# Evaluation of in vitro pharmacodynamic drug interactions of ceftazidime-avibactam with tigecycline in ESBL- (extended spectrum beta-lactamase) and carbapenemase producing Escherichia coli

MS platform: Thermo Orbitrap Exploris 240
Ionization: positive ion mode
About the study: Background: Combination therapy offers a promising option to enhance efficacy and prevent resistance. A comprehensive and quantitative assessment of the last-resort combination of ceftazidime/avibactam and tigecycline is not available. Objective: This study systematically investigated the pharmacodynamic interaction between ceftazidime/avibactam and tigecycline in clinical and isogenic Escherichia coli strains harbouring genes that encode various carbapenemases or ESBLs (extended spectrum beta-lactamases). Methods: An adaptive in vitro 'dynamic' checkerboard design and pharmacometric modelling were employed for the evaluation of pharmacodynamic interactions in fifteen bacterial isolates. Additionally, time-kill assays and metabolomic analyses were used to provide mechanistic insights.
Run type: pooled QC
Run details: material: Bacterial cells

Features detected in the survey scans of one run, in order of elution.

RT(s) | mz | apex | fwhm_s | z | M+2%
855 | 428.735 | 6.4e5 | 12 | - | -
856 | 287.123 | 5.5e6 | 6 | 1 | -
856 | 173.128 | 1.2e6 | 7 | - | -
856 | 609.261 | 6.4e5 | 6 | 1 | -
856 | 479.579 | 5.3e5 | 9 | 3 | -
857 | 573.298 | 1.8e6 | 6 | 1 | -
857 | 74.060 | 7.3e5 | 27 | - | -
857 | 347.192 | 6.3e5 | 9 | 1 | -
857 | 186.124 | 5.7e5 | 6 | - | -
858 | 163.108 | 5.1e6 | 6 | 1 | -
858 | 333.188 | 1.2e6 | 7 | 1 | -
858 | 128.070 | 1.1e6 | 73 | 1 | -
858 | 145.097 | 7.7e5 | 6 | - | -
858 | 222.656 | 6.5e5 | 8 | 2 | -
859 | 318.213 | 1.2e6 | 6 | 1 | -
859 | 261.156 | 1.1e6 | 6 | - | -
859 | 117.074 | 1.1e6 | 63 | - | -
860 | 338.182 | 4.1e6 | 6 | 1 | -
860 | 166.086 | 4.1e6 | 11 | - | -
860 | 275.207 | 9.0e5 | 18 | 1 | -
860 | 529.741 | 6.9e5 | 8 | 2 | -
861 | 258.145 | 1.8e6 | 5 | 1 | -
861 | 494.308 | 8.5e5 | 14 | 1 | -
861 | 570.785 | 7.7e5 | 11 | - | -
861 | 190.618 | 7.1e5 | 4 | - | -
861 | 377.203 | 6.5e5 | 8 | 1 | -
863 | 297.048 | 2.7e6 | 9 | 1 | -
864 | 90.055 | 2.7e6 | 54 | - | -
864 | 285.165 | 2.1e6 | 7 | 1 | -
864 | 328.063 | 1.1e6 | 5 | 1 | -
864 | 571.287 | 6.1e5 | 10 | - | -
864 | 519.231 | 5.7e5 | 10 | - | -
865 | 86.096 | 5.8e6 | 4 | - | -
865 | 166.086 | 4.1e6 | 8 | - | -
865 | 310.176 | 3.6e6 | 6 | 1 | -
865 | 150.058 | 2.5e6 | 7 | - | -
865 | 652.820 | 1.3e6 | 9 | 2 | -
866 | 668.993 | 1.1e6 | 19 | 3 | -
866 | 499.262 | 5.7e5 | 14 | 1 | -
867 | 447.231 | 1.3e6 | 6 | 1 | -
867 | 699.851 | 8.7e5 | 11 | 2 | -
867 | 84.081 | 8.4e5 | 5 | - | -
867 | 397.269 | 7.4e5 | 10 | - | -
868 | 190.618 | 3.1e6 | 7 | 2 | -
868 | 150.058 | 2.4e6 | 7 | - | -
868 | 269.161 | 6.2e5 | 15 | - | -
868 | 613.329 | 5.5e5 | 25 | - | -
868 | 246.156 | 5.4e5 | 7 | - | -
869 | 391.193 | 2.3e6 | 8 | 1 | -
869 | 398.253 | 1.9e6 | 9 | - | -
869 | 322.708 | 1.3e6 | 9 | 2 | -
869 | 419.237 | 7.6e5 | 7 | - | -
870 | 360.199 | 2.6e6 | 6 | 1 | -
870 | 319.172 | 1.3e6 | 6 | - | -
870 | 590.806 | 9.2e5 | 16 | 2 | -
870 | 793.503 | 5.6e5 | 7 | 1 | -
871 | 89.107 | 3.2e6 | 5 | 1 | -
871 | 190.618 | 3.2e6 | 5 | 2 | -
871 | 209.154 | 8.2e5 | 6 | - | -
872 | 130.086 | 2.5e6 | 34 | - | -
872 | 84.081 | 1.1e6 | 5 | - | -
873 | 314.098 | 1.7e6 | 9 | 1 | -
874 | 208.653 | 5.2e6 | 9 | 2 | -
874 | 551.303 | 2.6e6 | 6 | 1 | -
874 | 277.152 | 1.4e6 | 6 | - | -
874 | 259.129 | 7.3e5 | 7 | 1 | -
875 | 166.086 | 4.2e6 | 6 | - | -
875 | 305.158 | 1.8e6 | 6 | - | -
875 | 251.166 | 8.1e5 | 7 | 2 | -
875 | 298.137 | 6.4e5 | 7 | - | -
875 | 547.246 | 5.5e5 | 6 | 1 | -
875 | 84.079 | 5.4e5 | 7 | - | -
876 | 120.065 | 2.0e6 | 33 | - | -
876 | 276.147 | 7.2e5 | 6 | - | -
877 | 84.081 | 1.1e6 | 19 | - | -
877 | 531.324 | 9.6e5 | 16 | 1 | -
878 | 266.166 | 1.4e6 | 16 | 2 | -
878 | 74.060 | 7.3e5 | 16 | - | -
879 | 150.058 | 2.4e6 | 7 | - | -
879 | 222.656 | 9.3e5 | 6 | 2 | -
879 | 218.150 | 5.2e6 | 6 | 1 | -
879 | 276.166 | 2.8e6 | 6 | 1 | -
879 | 216.134 | 1.3e6 | 6 | 1 | -
879 | 639.812 | 1.0e6 | 11 | 2 | -
879 | 235.142 | 8.1e5 | 6 | 1 | -
879 | 256.127 | 5.5e5 | 5 | - | -
881 | 363.187 | 7.1e5 | 8 | 1 | -
881 | 257.053 | 6.6e5 | 7 | - | -
882 | 225.144 | 6.8e5 | 7 | - | -
882 | 333.177 | 6.0e5 | 7 | - | -
883 | 291.166 | 1.1e6 | 7 | 1 | -
883 | 494.246 | 8.1e5 | 12 | 2 | -
885 | 427.095 | 8.1e5 | 6 | - | -
885 | 503.318 | 7.8e5 | 8 | 1 | -
885 | 402.209 | 6.6e5 | 8 | 1 | -
886 | 275.171 | 3.3e6 | 7 | 1 | -
886 | 303.177 | 2.4e6 | 7 | 1 | -
886 | 510.216 | 6.0e5 | 7 | 1 | -
888 | 388.292 | 1.1e6 | 8 | 1 | -
888 | 828.402 | 8.8e5 | 15 | 2 | -
889 | 248.160 | 4.1e6 | 6 | 1 | -
889 | 316.690 | 2.5e6 | 10 | 2 | -
889 | 632.372 | 5.9e5 | 10 | 1 | -
890 | 480.239 | 1.1e6 | 12 | 3 | -
891 | 262.140 | 5.2e6 | 6 | 1 | -
891 | 86.096 | 4.8e6 | 12 | - | -
891 | 719.854 | 2.1e6 | 12 | 2 | -
891 | 287.148 | 8.1e5 | 8 | 2 | -
891 | 573.289 | 7.0e5 | 8 | 1 | 38
892 | 290.146 | 5.6e6 | 6 | 1 | -
892 | 433.204 | 8.2e5 | 6 | 1 | 13
892 | 208.653 | 1.7e6 | 8 | 2 | -
892 | 294.677 | 6.3e5 | 7 | 2 | -
893 | 416.298 | 1.9e6 | 8 | 1 | -
893 | 374.276 | 1.6e6 | 8 | 1 | -
893 | 217.118 | 1.2e6 | 7 | 1 | -
893 | 129.102 | 1.1e6 | 9 | 1 | -
893 | 405.198 | 7.4e5 | 7 | 1 | -
893 | 235.142 | 6.4e5 | 7 | - | -
893 | 408.204 | 5.6e5 | 8 | 2 | -
894 | 147.113 | 4.9e6 | 25 | - | -
894 | 377.167 | 7.5e5 | 7 | 1 | -
894 | 119.118 | 5.4e5 | 7 | - | -
895 | 445.313 | 6.7e5 | 7 | 1 | -
895 | 431.236 | 5.5e5 | 7 | 1 | -
896 | 513.272 | 6.5e5 | 10 | 2 | -
898 | 289.162 | 7.2e5 | 7 | - | -
899 | 150.058 | 2.3e6 | 42 | - | -
899 | 261.156 | 1.1e6 | 7 | - | -
899 | 390.209 | 6.1e5 | 6 | - | -
900 | 361.183 | 2.3e6 | 6 | 1 | -
901 | 70.065 | 2.7e6 | 41 | - | -
902 | 436.733 | 8.5e5 | 13 | 2 | -
902 | 199.131 | 6.0e5 | 9 | 2 | -
904 | 333.177 | 5.8e5 | 6 | 1 | -
904 | 90.055 | 2.6e6 | 18 | - | -
904 | 74.060 | 7.2e5 | 49 | - | -
905 | 434.177 | 1.0e6 | 6 | 1 | -
905 | 281.151 | 7.6e5 | 7 | 1 | -
905 | 315.700 | 7.4e5 | 9 | - | -
906 | 304.161 | 5.7e6 | 6 | 1 | -
907 | 187.108 | 1.6e6 | 6 | 1 | -
907 | 106.050 | 5.8e5 | 55 | - | -
908 | 84.081 | 8.5e5 | 11 | - | -
909 | 174.135 | 3.7e6 | 6 | 1 | -
910 | 325.160 | 1.0e6 | 6 | 1 | -
910 | 391.182 | 7.4e5 | 6 | 1 | -
910 | 363.187 | 6.7e5 | 6 | 1 | -
913 | 555.288 | 7.7e5 | 9 | 2 | -
913 | 290.146 | 6.0e5 | 6 | 1 | -
915 | 72.081 | 2.4e6 | 6 | - | -
915 | 194.649 | 1.5e6 | 8 | 2 | -
915 | 732.352 | 9.6e5 | 22 | 2 | -
916 | 104.070 | 1.3e6 | 40 | - | -
916 | 488.571 | 8.8e5 | 22 | 3 | -
918 | 166.086 | 3.9e6 | 12 | - | -
918 | 146.129 | 2.5e6 | 6 | 1 | -
918 | 473.344 | 1.4e6 | 9 | 1 | -
919 | 84.081 | 7.2e5 | 5 | - | -
920 | 132.102 | 6.5e6 | 4 | - | -
920 | 86.096 | 4.4e6 | 7 | - | -
920 | 70.065 | 2.4e6 | 5 | - | -
920 | 117.074 | 1.0e6 | 7 | - | -
921 | 494.246 | 9.1e5 | 9 | 2 | -
921 | 499.754 | 6.7e5 | 18 | 2 | -
922 | 262.151 | 1.0e6 | 5 | 1 | -
922 | 489.339 | 7.7e5 | 8 | 1 | -
923 | 517.334 | 2.1e6 | 8 | 1 | 4
923 | 259.171 | 5.8e5 | 8 | 2 | -
924 | 72.081 | 2.2e6 | 15 | - | -
924 | 436.715 | 9.7e5 | 13 | 1 | -
925 | 86.096 | 4.5e6 | 10 | - | -
925 | 90.055 | 2.4e6 | 12 | - | -
925 | 383.240 | 1.8e6 | 7 | 1 | -
925 | 222.656 | 5.4e5 | 11 | 2 | -
926 | 433.229 | 6.9e5 | 9 | 1 | -
928 | 234.145 | 4.0e6 | 6 | 1 | -
928 | 703.018 | 7.1e5 | 22 | - | -
928 | 555.264 | 8.1e5 | 14 | 3 | -
928 | 703.687 | 5.9e5 | 19 | - | -
930 | 462.256 | 2.1e6 | 10 | 2 | -
930 | 832.392 | 6.0e5 | 14 | 1 | -
931 | 558.275 | 5.5e5 | 8 | 2 | -
932 | 703.353 | 8.5e5 | 22 | - | -
933 | 147.113 | 3.2e6 | 14 | - | -
933 | 273.048 | 1.3e6 | 10 | 1 | -
933 | 208.653 | 7.5e5 | 10 | 2 | -
934 | 215.648 | 1.7e6 | 8 | 2 | -
934 | 381.224 | 1.1e6 | 7 | 1 | -
934 | 84.081 | 5.5e5 | 11 | - | -
935 | 416.298 | 1.2e6 | 9 | 1 | -
935 | 527.281 | 5.6e5 | 17 | 1 | -
936 | 86.096 | 4.5e6 | 7 | - | -
938 | 547.291 | 9.4e5 | 12 | 2 | -
939 | 90.055 | 2.5e6 | 15 | - | -
939 | 72.081 | 2.1e6 | 5 | - | -
939 | 150.058 | 2.2e6 | 17 | - | -
939 | 293.135 | 6.5e5 | 7 | 1 | -
939 | 195.151 | 6.1e5 | 4 | - | -
940 | 86.096 | 4.3e6 | 8 | - | -
940 | 166.086 | 3.8e6 | 17 | - | -
940 | 618.807 | 7.8e5 | 13 | 2 | -
941 | 70.065 | 2.6e6 | 25 | - | -
941 | 704.849 | 6.3e5 | 11 | 2 | -
942 | 582.299 | 4.3e6 | 11 | 2 | -
942 | 84.081 | 6.3e5 | 7 | - | -
943 | 186.136 | 5.0e6 | 8 | 2 | -
944 | 150.058 | 2.3e6 | 12 | - | -
944 | 74.060 | 6.9e5 | 7 | - | -
947 | 118.086 | 2.9e6 | 28 | - | -
947 | 402.282 | 2.3e6 | 7 | 1 | -
947 | 201.645 | 1.5e6 | 7 | 2 | -
947 | 84.081 | 5.9e5 | 5 | - | -
948 | 458.727 | 5.4e5 | 7 | 2 | -
952 | 86.096 | 4.2e6 | 12 | - | -
953 | 72.081 | 2.1e6 | 13 | - | -
955 | 263.653 | 9.3e5 | 8 | 2 | -
956 | 526.298 | 4.3e6 | 8 | 1 | 5
956 | 72.081 | 2.2e6 | 25 | - | -
956 | 179.630 | 8.5e5 | 4 | - | -
957 | 271.661 | 6.2e5 | 7 | 2 | -
958 | 90.055 | 2.5e6 | 18 | - | -
958 | 246.181 | 1.5e6 | 10 | 1 | -
959 | 166.086 | 3.7e6 | 17 | - | -
959 | 375.273 | 1.4e6 | 7 | - | -
959 | 396.258 | 6.8e5 | 7 | - | -
960 | 179.128 | 5.4e6 | 8 | 2 | -
960 | 381.224 | 2.4e6 | 7 | 1 | -
960 | 120.065 | 1.8e6 | 31 | - | -
960 | 191.116 | 7.0e5 | 8 | 2 | -
960 | 84.081 | 6.4e5 | 13 | - | -
961 | 150.058 | 2.3e6 | 8 | - | -
961 | 104.070 | 1.2e6 | 43 | - | -
961 | 74.060 | 7.8e5 | 23 | - | -
961 | 461.308 | 6.3e5 | 7 | 1 | -
963 | 225.144 | 5.4e5 | 7 | - | -
967 | 578.278 | 5.5e5 | 8 | 1 | -
970 | 402.282 | 5.2e6 | 7 | 1 | 2
970 | 201.645 | 4.4e6 | 7 | 2 | -
970 | 284.171 | 1.5e6 | 10 | 1 | -
971 | 192.087 | 1.2e6 | 10 | - | -
972 | 234.061 | 1.5e6 | 8 | 1 | -
974 | 132.102 | 6.2e6 | 7 | - | -
974 | 166.086 | 3.6e6 | 6 | - | -
975 | 461.308 | 9.2e5 | 7 | 1 | -
977 | 674.839 | 9.7e5 | 15 | 2 | -
977 | 369.126 | 8.9e5 | 6 | 1 | 9
978 | 86.096 | 3.9e6 | 6 | - | -
979 | 309.172 | 8.4e5 | 7 | 2 | -
979 | 320.692 | 5.4e5 | 14 | 2 | -
980 | 117.074 | 8.8e5 | 15 | - | -
981 | 388.292 | 9.4e5 | 8 | 1 | -
981 | 433.229 | 7.5e5 | 7 | 1 | -
982 | 150.058 | 2.1e6 | 17 | - | -
982 | 156.592 | 9.7e5 | 4 | - | -
982 | 229.148 | 6.4e5 | 10 | 2 | -
983 | 132.102 | 6.3e6 | 9 | - | -
983 | 86.096 | 3.9e6 | 9 | - | -
983 | 72.081 | 2.1e6 | 13 | - | -
985 | 312.178 | 4.5e6 | 6 | 1 | -
986 | 156.592 | 1.4e6 | 5 | 2 | -
987 | 173.134 | 6.7e5 | 7 | 2 | -
989 | 132.102 | 6.3e6 | 6 | - | -
989 | 166.086 | 3.8e6 | 26 | - | -
989 | 120.065 | 1.8e6 | 12 | - | -
990 | 147.113 | 2.1e6 | 7 | - | -
990 | 104.070 | 1.1e6 | 74 | - | -
990 | 74.060 | 6.8e5 | 23 | - | -
991 | 447.235 | 3.3e6 | 7 | 1 | -
991 | 84.081 | 5.5e5 | 5 | - | -
992 | 90.055 | 2.3e6 | 30 | - | -
993 | 70.065 | 2.5e6 | 20 | - | -
994 | 374.276 | 4.8e6 | 8 | 1 | -
994 | 438.271 | 9.6e5 | 8 | 1 | -
994 | 187.642 | 5.6e5 | 9 | 2 | -
996 | 266.161 | 1.2e6 | 8 | 1 | -
996 | 285.169 | 8.5e5 | 8 | 1 | -
997 | 147.113 | 2.2e6 | 4 | - | -
997 | 150.058 | 2.1e6 | 7 | - | -
998 | 72.081 | 2.0e6 | 9 | - | -
998 | 74.060 | 6.4e5 | 18 | - | -
999 | 90.055 | 2.3e6 | 9 | - | -
1000 | 413.214 | 2.2e6 | 6 | 1 | -
1000 | 207.111 | 6.6e5 | 8 | 2 | -
1002 | 123.040 | 9.9e5 | 3 | - | -
1003 | 169.046 | 1.3e6 | 5 | 1 | 16
1004 | 110.009 | 4.2e6 | 5 | 1 | 12
1004 | 265.015 | 2.0e6 | 9 | 1 | 29
1004 | 241.999 | 1.6e6 | 9 | 1 | 30
1004 | 223.989 | 1.5e6 | 8 | 1 | 28
1004 | 128.019 | 1.4e6 | 12 | 1 | 15
1005 | 70.065 | 2.1e6 | 10 | - | -
1005 | 90.055 | 2.1e6 | 12 | - | -
1006 | 152.036 | 2.1e6 | 13 | 1 | -
1008 | 86.096 | 3.6e6 | 9 | - | -
1008 | 166.086 | 3.3e6 | 6 | - | -
1014 | 166.086 | 3.2e6 | 6 | - | -
1014 | 118.086 | 2.6e6 | 7 | - | -
1017 | 118.086 | 2.8e6 | 16 | - | -
1017 | 120.065 | 1.6e6 | 9 | - | -
1018 | 413.225 | 2.1e6 | 6 | 1 | -
1018 | 72.081 | 1.9e6 | 20 | - | -
1018 | 684.325 | 6.0e5 | 18 | - | -
1020 | 150.058 | 2.0e6 | 7 | - | -
1021 | 86.096 | 3.8e6 | 17 | - | -
1021 | 166.086 | 3.6e6 | 6 | - | -
1021 | 90.055 | 2.4e6 | 9 | - | -
1021 | 147.113 | 2.2e6 | 9 | - | -
1021 | 284.182 | 8.6e5 | 9 | - | -
1021 | 683.823 | 8.6e5 | 16 | 1 | -
1022 | 156.077 | 4.0e6 | 8 | 1 | -
1022 | 285.169 | 2.5e6 | 7 | - | -
1022 | 306.153 | 1.3e6 | 8 | 1 | -
1023 | 70.065 | 2.4e6 | 9 | - | -
1023 | 266.161 | 1.5e6 | 8 | 1 | -
1023 | 567.335 | 7.3e5 | 6 | 1 | -
1023 | 322.127 | 6.2e5 | 8 | 1 | -
1023 | 84.081 | 5.7e5 | 8 | - | -
1024 | 150.058 | 2.2e6 | 7 | - | -
1024 | 120.065 | 1.9e6 | 7 | - | -
1024 | 74.060 | 6.3e5 | 15 | - | -
1024 | 100.076 | 6.3e5 | 33 | - | -
1026 | 72.081 | 1.9e6 | 6 | - | -
1028 | 369.199 | 5.4e5 | 8 | - | -
1029 | 74.060 | 5.9e5 | 17 | - | -
1031 | 491.787 | 1.1e6 | 16 | 2 | -
1033 | 86.096 | 3.7e6 | 5 | - | -
1034 | 166.086 | 3.3e6 | 6 | - | -
1035 | 147.113 | 1.8e6 | 16 | - | -
1036 | 132.102 | 6.1e6 | 9 | - | -
1036 | 72.081 | 1.9e6 | 17 | - | -
1040 | 86.096 | 3.6e6 | 11 | - | -
1043 | 120.065 | 1.6e6 | 15 | - | -
1043 | 404.250 | 1.3e6 | 10 | 1 | 3
1046 | 118.086 | 2.9e6 | 6 | - | -
1047 | 132.102 | 6.3e6 | 19 | - | -
1049 | 147.113 | 1.6e6 | 6 | - | -
1049 | 376.255 | 7.5e5 | 27 | 1 | -
1050 | 100.076 | 5.3e5 | 50 | - | -
1053 | 166.086 | 3.8e6 | 6 | - | -
1053 | 438.271 | 2.2e6 | 16 | 1 | 3
1054 | 86.096 | 3.8e6 | 5 | - | -
1054 | 118.086 | 2.8e6 | 14 | - | -
1054 | 90.055 | 2.3e6 | 18 | - | -
1054 | 219.639 | 1.0e6 | 16 | - | -
1055 | 74.060 | 6.0e5 | 8 | - | -
1056 | 132.102 | 6.3e6 | 25 | - | -
1057 | 86.096 | 3.6e6 | 8 | - | -
1061 | 147.113 | 1.4e6 | 22 | - | -
1062 | 166.086 | 3.6e6 | 14 | - | -
1065 | 118.086 | 2.8e6 | 6 | - | -
1065 | 90.055 | 2.4e6 | 11 | - | -
1065 | 72.081 | 1.8e6 | 7 | - | -
1066 | 120.065 | 1.8e6 | 10 | - | -
1067 | 117.074 | 7.2e5 | 4 | - | -
1069 | 86.096 | 3.5e6 | 4 | - | -
1069 | 74.060 | 5.8e5 | 8 | - | -
1071 | 118.086 | 2.8e6 | 6 | - | -
1071 | 104.070 | 1.2e6 | 36 | - | -
1071 | 74.060 | 6.0e5 | 7 | - | -
1072 | 166.086 | 3.6e6 | 5 | - | -
1072 | 120.065 | 1.9e6 | 7 | - | -
1073 | 90.055 | 2.5e6 | 7 | - | -
1076 | 118.086 | 2.7e6 | 7 | - | -
1076 | 74.060 | 6.4e5 | 21 | - | -
1079 | 74.060 | 5.9e5 | 4 | - | -
1080 | 72.081 | 1.8e6 | 7 | - | -
1080 | 132.065 | 5.6e5 | 18 | - | -
1081 | 86.096 | 3.2e6 | 7 | - | -
1081 | 90.055 | 2.5e6 | 11 | - | -
1081 | 120.065 | 1.9e6 | 6 | - | -
1083 | 117.074 | 8.4e5 | 6 | - | -
1084 | 166.086 | 3.7e6 | 11 | - | -
1085 | 72.081 | 1.7e6 | 4 | - | -
1086 | 86.096 | 3.1e6 | 5 | - | -
1088 | 72.081 | 1.7e6 | 6 | - | -
1089 | 166.086 | 3.8e6 | 8 | - | -
1089 | 76.039 | 5.7e5 | 6 | - | -
1090 | 132.102 | 5.7e6 | 5 | - | -
1090 | 86.096 | 3.1e6 | 8 | - | -
1094 | 132.102 | 5.6e6 | 10 | - | -
1094 | 76.039 | 5.7e5 | 6 | - | -
1095 | 118.086 | 2.7e6 | 19 | - | -
1095 | 90.055 | 2.5e6 | 12 | - | -
1095 | 72.081 | 1.7e6 | 8 | - | -
1097 | 120.065 | 1.9e6 | 3 | - | -
1098 | 166.086 | 3.6e6 | 6 | - | -
1098 | 132.065 | 5.8e5 | 19 | - | -
1102 | 118.086 | 2.4e6 | 6 | - | -
1102 | 120.065 | 1.9e6 | 10 | - | -
1102 | 72.081 | 1.6e6 | 5 | - | -
1103 | 72.081 | 1.6e6 | 14 | - | -
1104 | 86.096 | 3.1e6 | 12 | - | -
1104 | 90.055 | 2.5e6 | 4 | - | -
1105 | 132.102 | 5.6e6 | 11 | - | -
1106 | 147.113 | 9.7e5 | 6 | - | -
1107 | 166.086 | 3.9e6 | 12 | - | -
1107 | 150.058 | 2.2e6 | 82 | - | -
1108 | 90.055 | 2.4e6 | 10 | - | -
1113 | 74.060 | 5.8e5 | 16 | - | -
